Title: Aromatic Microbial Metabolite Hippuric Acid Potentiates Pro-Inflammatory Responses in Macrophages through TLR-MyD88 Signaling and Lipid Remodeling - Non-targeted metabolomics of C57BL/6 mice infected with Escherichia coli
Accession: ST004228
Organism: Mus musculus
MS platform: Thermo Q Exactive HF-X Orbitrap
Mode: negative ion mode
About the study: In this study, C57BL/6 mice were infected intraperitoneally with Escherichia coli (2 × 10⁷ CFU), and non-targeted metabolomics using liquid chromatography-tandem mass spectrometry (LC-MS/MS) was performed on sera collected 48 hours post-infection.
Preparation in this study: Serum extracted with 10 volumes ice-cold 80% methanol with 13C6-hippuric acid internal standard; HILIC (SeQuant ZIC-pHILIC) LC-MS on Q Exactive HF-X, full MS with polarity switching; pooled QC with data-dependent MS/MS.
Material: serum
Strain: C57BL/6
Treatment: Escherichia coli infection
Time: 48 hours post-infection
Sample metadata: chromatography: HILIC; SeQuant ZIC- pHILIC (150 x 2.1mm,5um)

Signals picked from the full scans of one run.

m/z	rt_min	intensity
418.6916	4.02	3.1e5
217.0524	4.03	1.1e6
247.0630	4.03	5.2e5
199.0377	4.05	5.2e5
169.0175	4.05	3.8e5
115.0763	4.07	2.4e6
173.0930	4.09	5.4e5
332.1037	4.11	5.7e5
223.0394	4.11	3.8e5
363.1662	4.11	3.5e5
166.0178	4.13	4.0e6
471.1721	4.13	1.4e6
112.9855	4.15	3.1e6
91.0399	4.15	1.2e6
301.2173	4.15	2.4e5
333.1000	4.17	2.1e6
446.1704	4.17	5.0e5
417.0336	4.17	3.4e5
217.0717	4.17	2.9e5
372.9708	4.17	2.0e5
116.0352	4.18	2.3e6
235.0893	4.18	5.9e5
235.0881	4.18	5.1e5
113.0243	4.18	3.6e5
71.0137	4.18	3.5e5
479.1578	4.18	2.7e5
140.9862	4.18	2.0e5
119.0349	4.20	3.6e6
91.0220	4.20	3.3e6
115.0763	4.20	2.4e6
277.2173	4.20	8.9e5
396.1512	4.20	5.4e5
129.0305	4.20	4.2e5
493.1541	4.20	3.6e5
472.1756	4.20	3.1e5
283.2552	4.20	2.3e5
267.2329	4.20	2.3e5
481.2361	4.20	2.1e5
327.2330	4.22	1.6e6
89.0315	4.22	9.6e5
319.2278	4.22	5.4e5
228.2049	4.22	3.8e5
269.0666	4.22	3.1e5
225.1861	4.22	3.1e5
161.0567	4.22	2.6e5
253.2174	4.24	4.2e6
166.0178	4.24	3.5e6
89.0172	4.24	8.2e5
539.2504	4.24	5.5e5
235.0763	4.24	4.4e5
233.0925	4.24	2.7e5
111.0451	4.24	2.3e5
257.2397	4.24	2.3e5
152.0022	4.26	3.3e6
129.0192	4.26	2.1e6
157.0869	4.26	3.7e5
298.0780	4.26	3.3e5
189.0575	4.28	3.1e6
249.0074	4.30	2.3e6
139.0512	4.30	3.1e5
172.1423	4.30	2.2e5
71.0138	4.32	1.1e6
89.0309	4.32	9.6e5
74.0247	4.33	5.0e5
695.4286	4.33	2.5e5
89.0370	4.33	2.1e5
189.0575	4.35	3.5e6
112.9855	4.35	3.2e6
221.0123	4.35	2.6e6
188.0611	4.35	9.0e5
89.0174	4.35	8.8e5
146.0457	4.35	5.4e5
185.1546	4.35	3.7e5
866.5566	4.35	2.2e5
89.0393	4.35	2.0e5
192.0336	4.37	1.2e6
846.5887	4.37	4.1e5
819.5601	4.37	3.2e5
279.1084	4.37	2.4e5
143.1076	4.41	3.1e6
159.0298	4.41	5.7e5
161.0454	4.41	3.0e5
189.0575	4.43	3.6e6
138.0195	4.43	3.1e6
129.0192	4.43	2.5e6
71.0138	4.43	1.7e6
89.0307	4.43	7.2e5
72.9930	4.43	5.7e5
242.0354	4.43	4.6e5
235.0395	4.43	2.3e5
84.0091	4.45	1.4e6
87.0088	4.45	1.0e6
117.0364	4.45	2.4e5
135.0298	4.45	2.4e5
121.0294	4.46	2.2e6
89.0194	4.46	5.2e5
89.0176	4.46	5.1e5
524.2786	4.46	3.8e5
89.0395	4.46	3.3e5
68.9957	4.46	2.0e5
189.0575	4.48	2.8e6
192.0231	4.48	2.7e5
135.9449	4.52	2.0e5
129.0192	4.54	2.7e6
91.0290	4.54	1.3e6
514.2846	4.54	5.0e5
172.9912	4.54	4.4e5
500.2788	4.54	4.0e5
91.0220	4.56	3.2e6
155.0097	4.56	1.1e6
233.0838	4.56	5.0e5
87.0452	4.58	2.3e6
230.1146	4.58	4.8e5
131.0096	4.58	4.0e5
628.3265	4.58	3.7e5
437.2673	4.58	3.4e5
476.2785	4.58	3.1e5
164.0577	4.60	4.2e5
582.3425	4.60	3.4e5
137.0355	4.60	3.3e5
89.0398	4.60	2.3e5
140.0100	4.60	2.3e5
518.3254	4.60	2.1e5
604.3264	4.60	2.1e5
116.0352	4.61	4.0e6
138.0195	4.61	3.0e6
129.0192	4.61	2.6e6
584.3580	4.61	5.1e5
239.0400	4.61	4.1e5
136.0694	4.61	3.6e5
557.3296	4.61	3.3e5
111.0199	4.63	2.1e6
124.9912	4.63	2.0e6
159.0774	4.63	5.0e5
89.0319	4.63	3.7e5
84.0091	4.65	1.5e6
89.0172	4.65	5.4e5
93.0013	4.65	4.1e5
166.0516	4.65	2.5e5
218.0458	4.65	2.2e5
494.3254	4.65	2.0e5
101.0607	4.67	2.1e6
237.0915	4.67	1.4e6
89.0312	4.67	6.9e5
581.3299	4.67	3.9e5
359.1250	4.67	2.6e5
459.2519	4.67	2.5e5
411.1094	4.67	2.4e5
204.0876	4.67	2.3e5
112.9855	4.69	3.1e6
129.0192	4.69	2.8e6
433.2361	4.69	7.7e5
172.0978	4.69	3.2e5
134.0488	4.69	2.6e5
85.9996	4.71	4.2e5
89.0307	4.73	3.8e5
179.0587	4.73	2.4e5
121.0294	4.75	2.3e6
147.0662	4.75	1.1e6
89.0399	4.75	2.0e5
87.0452	4.76	2.2e6
85.0295	4.76	1.1e6
115.0764	4.78	2.7e6
194.0458	4.78	3.3e5
372.9707	4.78	2.3e5
407.2804	4.78	2.3e5
101.0607	4.80	2.0e6
186.0455	4.80	1.5e6
243.0622	4.80	8.2e5
339.1231	4.80	4.6e5
79.9574	4.80	4.0e5
150.0171	4.80	3.5e5
128.0322	4.80	3.2e5
372.1048	4.80	2.2e5
134.0490	4.82	4.4e5
126.9871	4.84	1.7e6
279.0598	4.84	3.0e5
289.1405	4.84	2.3e5
369.0610	4.86	6.6e5
143.1076	4.88	3.4e6
91.0220	4.88	3.3e6
76.9700	4.88	9.0e5
79.9574	4.88	6.7e5
197.0315	4.88	6.6e5
336.0793	4.88	4.4e5
171.0523	4.88	3.2e5
123.9020	4.88	2.2e5
245.0779	4.88	2.0e5
191.0197	4.90	3.6e6
157.1233	4.90	2.6e6
294.9933	4.90	5.3e5
265.1479	4.90	4.3e5
125.9907	4.90	3.3e5
418.6916	4.90	2.7e5
112.9855	4.91	3.4e6
129.0192	4.91	2.5e6
121.0294	4.91	2.3e6
121.0254	4.91	4.4e5
213.0153	4.91	3.8e5
187.0419	4.93	3.1e6
